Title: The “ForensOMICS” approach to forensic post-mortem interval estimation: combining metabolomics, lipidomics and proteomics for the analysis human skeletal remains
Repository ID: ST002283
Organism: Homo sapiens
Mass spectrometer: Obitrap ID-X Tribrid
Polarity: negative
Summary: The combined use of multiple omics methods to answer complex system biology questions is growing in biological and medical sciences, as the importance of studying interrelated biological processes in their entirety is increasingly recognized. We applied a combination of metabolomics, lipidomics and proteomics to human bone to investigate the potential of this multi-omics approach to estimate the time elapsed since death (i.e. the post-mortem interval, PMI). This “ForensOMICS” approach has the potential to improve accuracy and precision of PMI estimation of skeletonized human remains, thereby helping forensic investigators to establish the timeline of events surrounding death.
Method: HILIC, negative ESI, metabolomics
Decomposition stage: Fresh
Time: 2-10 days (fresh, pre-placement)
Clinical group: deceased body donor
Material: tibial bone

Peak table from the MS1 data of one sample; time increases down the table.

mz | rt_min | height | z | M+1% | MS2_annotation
781.580 | 7.60 | 1.7e6 | 1 | 53 |
773.591 | 7.60 | 9.4e5 | 1 | 50 |
735.575 | 7.61 | 1.2e7 | 1 | 47 |
1099.267 | 7.61 | 8.2e5 | 1 | 105 |
803.562 | 7.61 | 8.1e5 | - | - |
733.560 | 7.62 | 4.1e6 | 1 | 47 |
971.714 | 7.62 | 5.6e5 | - | - |
911.678 | 7.62 | 4.9e5 | 1 | 62 |
801.547 | 7.62 | 2.9e5 | 1 | 48 |
853.640 | 7.62 | 2.8e5 | 1 | 58 |
807.559 | 7.63 | 3.0e5 | - | - |
779.564 | 7.63 | 2.8e5 | 1 | 64 |
915.652 | 7.64 | 2.5e5 | - | - |
761.591 | 7.65 | 1.2e7 | 1 | 52 |
830.587 | 7.65 | 2.4e6 | 1 | 49 |
807.596 | 7.65 | 1.5e6 | 1 | 49 |
829.578 | 7.66 | 8.4e5 | - | - |
821.647 | 7.66 | 4.1e5 | 1 | 56 |
898.573 | 7.66 | 3.2e5 | 1 | 44 |
820.636 | 7.67 | 3.4e5 | - | - |
1041.776 | 7.67 | 2.8e5 | 1 | 75 |
833.575 | 7.68 | 2.7e5 | 1 | 50 |
933.700 | 7.69 | 2.7e5 | - | - |
833.648 | 7.70 | 6.1e5 | 1 | 47 |
937.694 | 7.71 | 1.7e6 | 1 | 60 |
698.489 | 7.71 | 5.6e5 | - | - |
650.495 | 7.72 | 2.0e6 | 1 | 41 |
1120.017 | 7.72 | 1.0e6 | 1 | 77 |
578.551 | 7.72 | 2.9e5 | - | - |
586.505 | 7.72 | 2.4e5 | - | - |
582.508 | 7.73 | 6.6e7 | 1 | 39 | C35H68NO5-
572.479 | 7.73 | 8.0e6 | 1 | 37 |
599.498 | 7.73 | 3.6e6 | 1 | 41 |
1109.989 | 7.73 | 6.9e5 | 1 | 84 |
536.502 | 7.73 | 6.0e5 | 1 | 38 |
696.485 | 7.74 | 3.4e6 | 1 | 50 |
621.518 | 7.74 | 8.6e5 | 1 | 40 |
676.516 | 7.74 | 3.3e5 | 1 | 43 |
777.610 | 7.76 | 1.4e6 | 1 | 47 | SM 36:0;O2, C41H85N2O6P [M+HCOO]-
1025.782 | 7.80 | 2.5e5 | 1 | 63 |
787.606 | 7.81 | 5.7e6 | 1 | 56 |
721.560 | 7.81 | 7.5e5 | 1 | 53 |
833.611 | 7.81 | 6.8e5 | 1 | 51 |
855.593 | 7.81 | 4.5e5 | 1 | 54 |
935.716 | 7.81 | 3.0e5 | 1 | 52 |
1051.797 | 7.81 | 2.7e5 | 1 | 63 |
723.574 | 7.82 | 3.9e5 | 1 | 40 |
598.495 | 7.82 | 3.3e5 | - | - |
608.523 | 7.83 | 1.6e6 | 1 | 41 | C37H70NO5-
709.560 | 7.84 | 3.9e5 | 1 | 51 |
1031.697 | 7.85 | 3.8e5 | - | - |
762.561 | 7.85 | 2.6e5 | - | - |
963.710 | 7.86 | 6.0e6 | 1 | 63 |
953.685 | 7.86 | 5.8e5 | 1 | 68 |
995.699 | 7.87 | 4.2e5 | 1 | 57 |
749.590 | 7.88 | 1.1e6 | 1 | 43 |
747.575 | 7.88 | 6.8e5 | - | - |
837.606 | 7.88 | 6.8e5 | 1 | 54 |
889.637 | 7.88 | 2.5e5 | - | - |
835.662 | 7.89 | 4.9e5 | 1 | 82 |
735.575 | 7.90 | 2.8e6 | 1 | 50 |
790.614 | 7.90 | 2.6e5 | - | - |
781.580 | 7.91 | 4.2e5 | 1 | 51 |
833.648 | 7.92 | 3.8e5 | 1 | 57 |
1032.700 | 7.92 | 2.5e5 | - | - |
979.702 | 7.93 | 8.7e5 | 1 | 73 |
895.683 | 7.93 | 6.6e5 | 1 | 60 |
989.725 | 7.95 | 8.6e6 | 1 | 64 |
1057.712 | 7.95 | 6.0e5 | 1 | 75 |
764.577 | 7.96 | 7.6e5 | 1 | 45 |
790.594 | 8.00 | 8.3e5 | 1 | 52 |
847.663 | 8.01 | 6.1e5 | 1 | 52 |
921.699 | 8.02 | 1.2e6 | 1 | 68 |
863.621 | 8.02 | 5.6e5 | 1 | 61 |
641.374 | 8.02 | 3.6e5 | - | - |
596.523 | 8.02 | 3.5e5 | 1 | 47 |
491.357 | 8.03 | 7.0e6 | - | - |
584.523 | 8.03 | 4.8e6 | 1 | 37 |
574.495 | 8.03 | 5.7e5 | 1 | 42 |
698.500 | 8.03 | 3.9e5 | 1 | 49 |
601.514 | 8.03 | 3.7e5 | 1 | 33 |
893.668 | 8.03 | 3.4e5 | - | - |
721.560 | 8.04 | 2.6e5 | 1 | 46 |
735.575 | 8.05 | 2.0e6 | 1 | 57 |
889.637 | 8.05 | 5.5e5 | 1 | 59 |
781.580 | 8.05 | 3.8e5 | 1 | 56 |
723.575 | 8.06 | 6.2e5 | 1 | 56 | C43H80O8 [M-H]-
581.524 | 8.06 | 3.8e5 | 1 | 35 |
947.714 | 8.08 | 2.8e6 | 1 | 61 |
492.360 | 8.08 | 2.5e6 | - | - |
809.575 | 8.08 | 4.2e5 | 1 | 58 |
795.559 | 8.08 | 4.1e5 | 1 | 52 |
836.662 | 8.08 | 3.0e5 | 1 | 34 |
959.678 | 8.08 | 2.9e5 | - | - |
1045.714 | 8.08 | 2.7e5 | - | - |
1019.698 | 8.08 | 2.5e5 | 1 | 67 |
761.591 | 8.09 | 2.2e6 | 1 | 54 |
974.734 | 8.09 | 2.1e6 | - | - |
807.596 | 8.09 | 3.0e5 | 1 | 58 |
909.662 | 8.11 | 2.7e5 | - | - |
749.591 | 8.12 | 4.6e6 | 1 | 51 |
973.730 | 8.12 | 3.6e6 | - | - |
939.710 | 8.12 | 2.3e6 | 1 | 68 |
796.599 | 8.12 | 4.7e5 | 1 | 24 |
817.578 | 8.12 | 3.4e5 | 1 | 55 |
835.663 | 8.12 | 3.4e5 | - | - |
985.748 | 8.13 | 2.4e5 | 1 | 65 |
1173.286 | 8.14 | 8.3e5 | 1 | 104 |
919.684 | 8.14 | 8.1e5 | 1 | 61 |
586.495 | 8.15 | 4.6e5 | 1 | 39 |
811.586 | 8.15 | 2.5e5 | 1 | 61 |
596.523 | 8.16 | 2.9e6 | 1 | 41 | Cer 35:1;O2, C35H69NO3 [M+HCOO]-
613.513 | 8.16 | 2.5e5 | 1 | 36 |
710.501 | 8.16 | 2.5e5 | 1 | 65 |
837.606 | 8.20 | 1.5e6 | 1 | 59 |
723.575 | 8.20 | 6.9e5 | 1 | 47 | C43H80O8 [M-H]-
763.573 | 8.20 | 5.3e5 | - | - |
801.622 | 8.20 | 4.4e5 | 1 | 55 |
493.358 | 8.21 | 5.5e5 | - | - |
931.721 | 8.21 | 3.6e5 | 1 | 63 |
891.653 | 8.22 | 3.7e5 | - | - |
892.654 | 8.22 | 3.6e5 | - | - |
847.664 | 8.22 | 3.6e5 | 1 | 69 |
958.739 | 8.22 | 2.7e5 | - | - |
806.588 | 8.23 | 1.1e6 | 1 | 51 |
709.560 | 8.24 | 2.5e5 | 1 | 41 |
749.591 | 8.25 | 5.1e6 | 1 | 51 | C45H81O8-
737.591 | 8.25 | 4.8e6 | 1 | 49 |
783.596 | 8.25 | 1.1e6 | 1 | 52 |
795.596 | 8.25 | 9.0e5 | 1 | 47 |
957.736 | 8.25 | 4.2e5 | - | - |
817.578 | 8.25 | 3.5e5 | 1 | 46 | C46H82NaO10-
805.578 | 8.25 | 2.9e5 | - | - |
809.575 | 8.26 | 8.2e5 | 1 | 52 |
917.669 | 8.28 | 1.1e6 | 1 | 64 |
843.593 | 8.28 | 2.7e5 | 1 | 54 |
775.606 | 8.29 | 4.1e6 | 1 | 51 |
821.612 | 8.29 | 6.4e5 | 1 | 54 |
835.591 | 8.29 | 6.3e5 | 1 | 66 |
871.612 | 8.29 | 4.8e5 | 1 | 44 | C45H89N2NaO10P-
900.588 | 8.29 | 2.7e5 | 1 | 42 |
763.607 | 8.30 | 3.0e7 | 1 | 50 |
809.612 | 8.30 | 5.4e6 | 1 | 54 | C47H85O10-
803.626 | 8.30 | 4.5e6 | 1 | 51 | C44H88N2O8P-
832.602 | 8.30 | 2.6e6 | 1 | 48 |
831.594 | 8.30 | 1.6e6 | - | - |
735.576 | 8.30 | 1.2e6 | 1 | 59 |
893.563 | 8.30 | 3.4e5 | 1 | 55 |
799.583 | 8.30 | 3.3e5 | 1 | 70 |
899.581 | 8.30 | 2.6e5 | - | - |
1033.713 | 8.32 | 3.8e5 | - | - |
855.656 | 8.34 | 5.4e6 | 1 | 57 | C47H91N2O6P [M+HCOO]-
923.644 | 8.34 | 5.1e5 | 1 | 72 |
955.701 | 8.34 | 4.8e5 | 1 | 54 |
837.635 | 8.34 | 4.5e5 | - | - |
991.741 | 8.35 | 7.2e6 | 1 | 67 |
965.725 | 8.35 | 6.5e6 | 1 | 65 |
1059.728 | 8.35 | 4.1e5 | - | - |
943.684 | 8.36 | 1.3e6 | 1 | 65 |
838.609 | 8.37 | 4.0e5 | - | - |
829.641 | 8.38 | 3.5e6 | 1 | 52 | C46H90N2O8P-
917.706 | 8.38 | 5.1e5 | 1 | 62 |
1017.756 | 8.38 | 4.2e5 | 1 | 69 |
737.591 | 8.39 | 3.8e6 | 1 | 48 |
783.596 | 8.39 | 7.5e5 | 1 | 53 |
815.637 | 8.39 | 5.6e5 | - | - |
839.620 | 8.39 | 3.6e5 | - | - |
1006.722 | 8.39 | 3.3e5 | - | - |
897.628 | 8.39 | 3.1e5 | 1 | 57 |
1060.732 | 8.39 | 2.6e5 | - | - |
837.606 | 8.40 | 7.1e5 | - | - |
878.664 | 8.40 | 2.8e5 | - | - |
865.637 | 8.41 | 1.7e6 | 1 | 57 |
816.640 | 8.42 | 3.3e5 | - | - |
763.607 | 8.43 | 3.0e7 | 1 | 51 |
969.699 | 8.43 | 1.1e6 | 1 | 69 |
893.563 | 8.43 | 3.4e5 | 1 | 47 |
877.659 | 8.43 | 3.0e5 | - | - |
809.612 | 8.44 | 4.9e6 | 1 | 56 | C47H85O10-
831.594 | 8.44 | 1.6e6 | - | - |
1095.880 | 8.44 | 3.4e5 | 1 | 77 |
799.583 | 8.44 | 3.3e5 | 1 | 59 |
899.580 | 8.44 | 2.6e5 | - | - |
789.622 | 8.46 | 2.5e7 | 1 | 55 | C48H85O8-
835.627 | 8.46 | 3.5e6 | 1 | 58 |
857.609 | 8.46 | 1.4e6 | 1 | 54 |
825.601 | 8.46 | 3.4e5 | 1 | 73 |
919.580 | 8.46 | 3.1e5 | 1 | 49 |
851.622 | 8.47 | 4.0e5 | 1 | 63 |
1121.895 | 8.47 | 2.9e5 | 1 | 69 |
925.596 | 8.47 | 2.6e5 | 1 | 54 |
808.627 | 8.48 | 4.9e5 | - | - |
913.692 | 8.48 | 4.3e5 | - | - |
982.722 | 8.49 | 8.9e5 | - | - |
877.639 | 8.50 | 4.2e5 | 1 | 47 |
594.544 | 8.52 | 4.0e5 | 1 | 39 |
834.644 | 8.53 | 3.8e5 | - | - |
917.706 | 8.54 | 3.6e5 | - | - |
981.718 | 8.55 | 1.3e6 | - | - |
730.437 | 8.55 | 5.9e5 | - | - |
